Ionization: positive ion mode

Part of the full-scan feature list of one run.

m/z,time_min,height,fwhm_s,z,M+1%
399.297,14.54,1.1e1,6,-,-
715.168,14.54,9.8e0,4,-,-
449.249,14.54,3.2e1,8,-,-
468.452,14.54,2.5e1,7,-,-
648.629,14.54,1.2e1,4,-,-
523.490,14.54,1.1e1,4,-,-
535.480,14.54,1.0e1,6,-,-
543.187,14.55,2.1e1,4,-,-
536.499,14.55,2.0e1,6,-,-
779.515,14.55,1.9e1,6,-,-
428.410,14.55,1.0e1,6,-,-
243.879,14.56,4.7e1,4,-,-
540.190,14.56,3.1e1,4,-,-
609.147,14.56,1.0e1,3,-,-
141.956,14.57,3.3e1,7,-,-
562.519,14.57,2.4e1,5,1,51
284.911,14.57,2.1e1,3,-,-
536.174,14.57,1.7e1,8,-,-
224.986,14.57,1.4e1,6,-,-
539.525,14.57,1.2e1,8,-,-
453.775,14.57,1.1e1,4,-,-
540.183,14.58,2.6e1,5,-,-
314.272,14.58,2.1e1,6,-,-
534.484,14.58,2.1e1,7,-,-
568.564,14.58,1.7e1,4,-,-
485.268,14.58,1.7e1,4,-,-
113.965,14.58,1.5e1,7,-,-
158.959,14.58,1.2e1,7,-,-
355.271,14.58,1.0e1,5,-,-
467.262,14.59,3.6e1,5,-,-
527.228,14.59,2.9e1,5,-,-
302.972,14.59,2.8e1,5,-,-
540.534,14.59,1.9e1,5,-,-
516.454,14.59,1.6e1,5,-,-
662.648,14.59,1.3e1,5,-,-
598.482,14.59,1.1e1,5,-,-
538.190,14.59,1.1e1,4,-,-
508.257,14.60,2.3e1,6,-,-
590.546,14.60,2.2e1,5,-,-
512.509,14.60,2.2e1,4,-,-
606.578,14.60,2.0e1,16,-,-
282.901,14.60,9.1e0,5,-,-
480.452,14.60,3.6e1,7,-,-
778.525,14.60,3.0e1,4,-,-
518.454,14.60,2.4e1,7,-,-
520.476,14.60,2.4e1,4,-,-
110.018,14.60,2.3e1,7,-,-
537.187,14.61,2.3e1,3,-,-
143.068,14.61,1.6e1,5,-,-
780.532,14.61,1.2e1,5,-,-
140.997,14.62,3.3e1,3,-,-
290.604,14.62,2.6e1,6,-,-
522.489,14.62,2.3e1,5,-,-
454.425,14.62,1.8e1,4,-,-
581.556,14.62,1.1e1,4,-,-
548.509,14.63,2.3e1,4,-,-
632.605,14.63,1.8e1,7,-,-
313.901,14.63,1.5e1,6,-,-
154.963,14.63,1.5e1,4,-,-
256.257,14.64,4.3e1,5,-,-
186.972,14.64,3.6e1,5,-,-
137.962,14.64,1.8e1,4,-,-
578.554,14.65,2.7e1,7,-,-
634.608,14.65,2.3e1,4,-,-
582.588,14.65,2.3e1,8,-,-
532.478,14.65,2.2e1,7,-,-
622.619,14.65,2.1e1,4,-,-
600.537,14.65,1.7e1,8,-,-
314.277,14.65,2.5e1,4,-,-
542.195,14.65,2.1e1,3,-,-
304.964,14.65,1.7e1,5,-,-
452.419,14.65,1.5e1,7,-,-
498.488,14.65,1.4e1,5,-,-
606.592,14.66,3.2e1,8,-,-
144.981,14.66,2.6e1,8,-,-
554.563,14.66,2.0e1,4,-,-
543.192,14.66,1.9e1,5,-,-
644.620,14.66,1.4e1,5,-,-
524.510,14.67,2.7e1,10,-,-
284.900,14.67,2.4e1,7,-,-
142.988,14.67,2.4e1,5,-,-
562.527,14.67,2.3e1,5,-,-
666.643,14.67,1.0e1,4,-,-
639.130,14.68,1.9e1,4,-,-
270.595,14.68,1.6e1,5,-,-
586.520,14.68,1.6e1,3,-,-
125.969,14.68,1.2e1,6,-,-
568.570,14.69,2.0e1,5,-,-
564.538,14.70,4.1e1,8,-,-
291.888,14.70,1.0e1,5,-,-
157.082,14.71,2.9e1,13,-,-
550.523,14.71,2.7e1,5,-,-
594.586,14.71,2.7e1,4,-,-
137.959,14.71,1.7e1,7,-,-
598.606,14.71,1.3e1,5,-,-
270.089,14.71,3.3e1,7,-,-
576.534,14.71,2.6e1,4,-,-
648.625,14.71,2.0e1,7,-,-
539.189,14.72,6.1e1,7,-,-
541.190,14.72,5.7e1,8,-,-
311.253,14.72,4.9e1,6,-,-
466.260,14.72,3.7e1,4,-,-
302.978,14.72,3.1e1,5,-,-
572.511,14.72,1.8e1,5,-,-
593.563,14.72,1.7e1,7,-,-
502.425,14.72,1.6e1,5,-,-
224.992,14.72,1.4e1,4,-,-
137.965,14.72,1.2e1,4,-,-
581.576,14.72,1.1e1,5,-,-
532.470,14.73,3.1e1,6,-,-
507.468,14.73,1.9e1,12,-,-
609.173,14.73,1.3e1,5,-,-
685.110,14.73,9.6e0,6,-,-
141.979,14.74,4.9e1,4,-,-
578.550,14.74,3.4e1,6,-,-
548.512,14.74,2.8e1,5,-,-
244.880,14.74,1.6e1,9,-,-
562.520,14.75,2.9e1,4,-,-
632.589,14.75,2.1e1,5,-,-
505.446,14.75,1.3e1,2,-,-
528.431,14.75,1.0e1,5,-,-
634.618,14.76,2.2e1,5,-,-
553.522,14.76,1.1e1,4,-,-
506.466,14.76,3.5e1,3,-,-
142.991,14.76,2.5e1,3,-,-
512.505,14.76,2.0e1,5,-,-
630.585,14.76,1.9e1,6,-,-
440.412,14.76,1.4e1,5,-,-
536.507,14.77,2.9e1,10,-,-
284.904,14.77,2.7e1,9,-,-
504.446,14.77,2.4e1,10,-,-
452.424,14.77,2.0e1,5,-,-
527.520,14.77,1.4e1,3,-,-
576.545,14.78,3.0e1,4,-,-
241.878,14.78,2.5e1,9,-,-
117.956,14.78,1.2e1,13,-,-
532.482,14.79,2.9e1,5,-,-
612.535,14.79,1.2e1,3,-,-
496.470,14.80,3.3e1,6,-,-
646.618,14.80,3.0e1,7,-,-
602.553,14.80,2.2e1,6,-,-
555.563,14.80,1.3e1,4,-,-
607.606,14.80,1.0e1,4,-,-
580.565,14.81,3.4e1,7,-,-
540.544,14.82,3.0e1,4,-,-
165.984,14.82,2.1e1,15,-,-
604.572,14.82,3.4e1,6,-,-
647.633,14.82,1.0e1,5,-,-
606.582,14.83,3.4e1,9,-,-
565.538,14.83,1.5e1,4,-,-
464.414,14.83,1.5e1,5,-,-
522.485,14.84,4.5e1,6,-,-
563.525,14.84,1.9e1,6,-,-
660.625,14.84,1.8e1,5,-,-
691.452,14.84,9.2e0,4,-,-
465.258,14.85,5.4e1,6,-,-
115.962,14.85,3.8e1,5,-,-
484.479,14.85,2.7e1,5,-,-
577.544,14.85,2.1e1,6,-,-
535.492,14.85,1.9e1,5,-,-
633.624,14.85,1.2e1,4,-,-
533.471,14.85,1.2e1,8,-,-
167.988,14.85,1.1e1,4,-,-
523.509,14.86,2.3e1,3,-,-
778.523,14.86,2.2e1,4,-,-
662.638,14.86,2.1e1,3,-,-
609.594,14.86,1.4e1,4,-,-
186.980,14.87,4.7e1,5,-,-
494.462,14.87,3.9e1,4,-,-
524.506,14.87,3.1e1,6,-,-
110.015,14.87,2.6e1,10,-,-
509.482,14.87,1.9e1,6,-,-
137.963,14.87,1.6e1,5,-,-
113.013,14.87,4.4e1,11,-,-
524.517,14.87,3.8e1,4,-,-
518.472,14.87,3.0e1,5,1,51
632.600,14.87,3.0e1,6,-,-
244.884,14.87,1.8e1,4,-,-
483.465,14.87,1.5e1,6,-,-
664.655,14.87,1.3e1,7,-,-
592.567,14.88,3.4e1,4,-,-
245.879,14.88,3.2e1,7,-,-
596.600,14.88,2.6e1,4,-,-
514.512,14.88,1.4e1,3,-,-
622.624,14.89,3.2e1,4,-,-
630.595,14.89,2.6e1,6,-,-
314.275,14.89,2.0e1,5,-,-
609.607,14.89,1.8e1,5,-,-
516.455,14.89,1.6e1,3,-,-
674.615,14.89,1.3e1,6,-,-
575.387,14.89,1.2e1,7,-,-
580.572,14.90,3.1e1,5,-,-
468.443,14.90,2.8e1,5,-,-
143.064,14.90,1.2e1,4,-,-
595.586,14.91,1.7e1,6,-,-
481.439,14.91,1.5e1,4,-,-
494.802,14.91,1.1e1,3,-,-
510.496,14.92,4.3e1,13,-,-
608.608,14.92,3.8e1,5,-,-
467.267,14.92,2.4e1,8,-,-
454.439,14.92,2.2e1,16,-,-
469.457,14.92,1.2e1,4,-,-
576.533,14.93,3.2e1,9,-,-
466.426,14.93,2.6e1,3,-,-
110.012,14.93,2.2e1,4,-,-
154.967,14.93,1.6e1,8,-,-
302.984,14.93,1.5e1,5,-,-
157.081,14.93,3.7e1,10,-,-
634.610,14.93,3.1e1,8,-,-
602.556,14.93,3.0e1,5,-,-
622.613,14.93,2.9e1,5,-,-
470.461,14.93,2.5e1,12,-,-
658.624,14.93,1.9e1,5,-,-
642.587,14.93,1.7e1,5,-,-
543.185,14.93,1.5e1,6,-,-
569.571,14.93,1.5e1,3,-,-
223.984,14.94,6.2e1,22,-,-
594.582,14.94,4.7e1,8,-,-
496.475,14.94,4.7e1,8,-,-
540.534,14.94,3.5e1,5,-,-
241.883,14.94,3.5e1,8,-,-
523.499,14.94,2.3e1,5,-,-
547.496,14.94,2.1e1,6,-,-
552.540,14.95,4.2e1,23,-,-
538.533,14.95,3.9e1,5,-,-
447.246,14.95,2.3e1,2,-,-
137.961,14.95,2.0e1,4,-,-
638.645,14.95,1.8e1,4,-,-
657.624,14.95,1.1e1,2,-,-
604.575,14.96,4.6e1,5,-,-
606.584,14.96,4.5e1,11,-,-
245.879,14.96,3.6e1,3,-,-
480.447,14.96,3.3e1,9,-,-
624.633,14.96,3.2e1,5,-,-
610.614,14.96,3.1e1,7,-,-
495.468,14.96,2.0e1,4,-,-
128.951,14.96,1.0e1,3,-,-
550.526,14.97,4.6e1,10,-,-
464.420,14.97,1.5e1,4,-,-
313.267,14.98,6.0e1,11,-,-
572.508,14.98,2.5e1,6,-,-
490.432,14.98,2.1e1,6,-,-
644.602,14.98,1.6e1,7,-,-
514.523,14.98,1.1e1,5,-,-
633.607,14.98,1.9e1,5,-,-
186.982,14.99,5.1e1,5,-,-
580.573,14.99,4.7e1,3,-,-
508.484,14.99,4.3e1,5,-,-
478.435,14.99,3.0e1,4,-,-
616.570,14.99,2.8e1,7,-,-
652.642,14.99,2.1e1,4,-,-
522.491,15.00,5.9e1,12,-,-
546.486,15.00,4.4e1,12,-,-
592.573,15.00,4.4e1,3,-,-
646.614,15.00,3.5e1,5,-,-
284.908,15.01,4.2e1,7,-,-
143.070,15.01,2.5e1,7,-,-
178.992,15.01,1.7e1,7,-,-
101.962,15.01,1.7e1,8,-,-
626.531,15.01,1.2e1,5,-,-
510.489,15.02,5.3e1,4,-,-
660.629,15.02,2.5e1,6,-,-
337.167,15.02,2.4e1,4,-,-
647.429,15.02,1.8e1,3,-,-
524.510,15.03,5.1e1,6,-,-
594.592,15.03,4.4e1,6,-,-
498.488,15.03,3.6e1,7,-,-
629.560,15.03,1.3e1,5,-,-
518.465,15.03,3.7e1,13,-,-
505.234,15.03,2.5e1,3,-,-
778.514,15.03,1.9e1,4,-,-
302.973,15.03,1.4e1,4,-,-
111.915,15.03,1.1e1,4,-,-
101.507,15.04,2.9e1,4,-,-
565.543,15.04,2.6e1,10,-,-
561.513,15.04,2.6e1,5,-,-
539.529,15.04,2.5e1,7,-,-
579.562,15.04,2.3e1,8,-,-
672.614,15.04,2.0e1,7,-,-
124.965,15.04,1.6e1,8,-,-
142.987,15.05,4.5e1,26,-,-
165.987,15.05,3.9e1,13,-,-
484.477,15.05,3.7e1,8,-,-
540.527,15.05,3.7e1,3,-,-
468.452,15.05,3.2e1,10,-,-
547.481,15.05,2.4e1,4,-,-
137.964,15.05,2.2e1,4,-,-
286.902,15.05,1.7e1,5,-,-
125.972,15.05,1.6e1,6,-,-
673.639,15.05,1.5e1,5,-,-
633.625,15.05,1.5e1,4,-,-
696.624,15.05,1.2e1,3,-,-
592.571,15.06,5.8e1,4,-,-
580.564,15.06,4.7e1,5,-,-
620.604,15.06,4.4e1,6,-,-
607.574,15.06,3.1e1,5,-,-
593.560,15.06,2.4e1,6,-,-
670.614,15.06,1.9e1,6,-,-
649.643,15.06,1.9e1,7,-,-
494.457,15.07,5.5e1,7,-,-
145.950,15.07,5.1e1,18,-,-
165.989,15.07,3.6e1,6,-,-
600.522,15.07,2.8e1,7,-,-
567.565,15.07,2.6e1,4,-,-
638.649,15.07,2.5e1,3,-,-
507.463,15.07,2.0e1,6,-,-
167.983,15.07,1.8e1,7,-,-
661.623,15.07,1.6e1,6,-,-
537.512,15.08,2.8e1,6,-,-
100.954,15.08,2.7e1,10,-,-
484.483,15.08,2.6e1,5,-,-
550.517,15.09,6.2e1,8,-,-
590.550,15.09,5.5e1,11,-,-
520.480,15.09,5.3e1,18,-,-
646.610,15.09,3.5e1,4,-,-
596.600,15.09,3.2e1,6,-,-
555.549,15.09,2.5e1,6,-,-
472.470,15.09,1.8e1,5,-,-
703.684,15.09,1.4e1,5,-,-
443.314,15.09,1.3e1,4,-,-
467.432,15.09,1.0e1,6,-,-
538.516,15.09,5.5e1,3,-,-
576.541,15.09,5.1e1,10,-,-
142.988,15.09,4.5e1,19,-,-
518.461,15.09,3.7e1,4,-,-
498.499,15.09,3.2e1,5,-,-
544.477,15.09,3.0e1,11,-,-
547.497,15.09,2.7e1,4,-,-
549.519,15.09,2.6e1,4,-,-
778.509,15.09,2.0e1,3,-,-
529.240,15.09,1.4e1,6,-,-
668.605,15.09,1.2e1,6,-,-
282.275,15.09,9.1e0,7,-,-
608.597,15.10,4.6e1,3,-,-
313.263,15.10,4.6e1,6,-,-
506.457,15.10,4.5e1,12,-,-
101.007,15.10,3.6e1,10,-,-
602.550,15.10,3.4e1,4,-,-
183.960,15.10,2.0e1,11,-,-
519.471,15.10,2.0e1,4,-,-
186.977,15.11,6.1e1,16,-,-
509.478,15.11,3.1e1,12,-,-
603.384,15.11,1.4e1,5,-,-
245.875,15.12,3.7e1,14,-,-
549.507,15.12,2.7e1,8,-,-
478.431,15.12,2.4e1,3,-,-
137.959,15.12,2.0e1,4,-,-
496.475,15.13,5.3e1,9,-,-
622.610,15.13,5.1e1,9,-,-
101.504,15.13,4.7e1,10,-,-
515.352,15.13,2.9e1,6,-,-
313.902,15.13,2.6e1,6,-,-
143.065,15.13,2.4e1,14,-,-
147.953,15.13,1.0e1,3,-,-
588.539,15.14,3.8e1,11,-,-
638.641,15.14,2.7e1,4,-,-
649.626,15.14,2.2e1,4,-,-
541.541,15.14,2.0e1,4,-,-
666.591,15.14,1.6e1,4,-,-
560.511,15.14,5.2e1,8,-,-
157.081,15.14,5.2e1,13,-,-
636.628,15.14,4.2e1,16,-,-
482.453,15.14,4.0e1,6,-,-
506.471,15.14,3.5e1,4,-,-
539.532,15.14,2.9e1,4,-,-
124.960,15.14,1.8e1,6,-,-
573.499,15.14,1.4e1,5,-,-
618.583,15.15,4.2e1,21,1,53
645.607,15.15,1.9e1,5,-,-
612.521,15.15,1.7e1,4,-,-
597.584,15.15,1.3e1,5,-,-
587.499,15.15,1.0e1,4,-,-
138.974,15.16,5.2e1,14,-,-
535.493,15.16,3.1e1,13,-,-
593.570,15.16,2.9e1,8,-,-
581.579,15.16,2.6e1,6,-,-
614.549,15.16,2.5e1,6,-,-
547.502,15.16,2.0e1,3,-,-
495.460,15.16,1.9e1,4,-,-
158.961,15.16,1.6e1,9,-,-
608.604,15.17,5.1e1,9,-,-
604.565,15.17,5.0e1,12,-,-
110.016,15.17,4.3e1,23,-,-
511.505,15.17,2.9e1,6,-,-
680.670,15.17,1.8e1,4,-,-
471.451,15.17,1.3e1,7,-,-
529.249,15.17,1.2e1,5,-,-
187.979,15.17,1.2e1,6,-,-
507.264,15.18,5.5e1,9,1,35
554.550,15.18,5.5e1,15,-,-
482.460,15.18,4.5e1,41,-,-
551.530,15.18,3.8e1,3,-,-
537.512,15.18,3.3e1,4,-,-
504.453,15.18,2.7e1,4,-,-
117.956,15.18,2.6e1,8,-,-
137.961,15.18,2.4e1,5,-,-
678.660,15.18,2.2e1,6,-,-
183.964,15.18,2.1e1,3,-,-
486.488,15.18,1.9e1,4,-,-
646.608,15.19,4.2e1,3,-,-
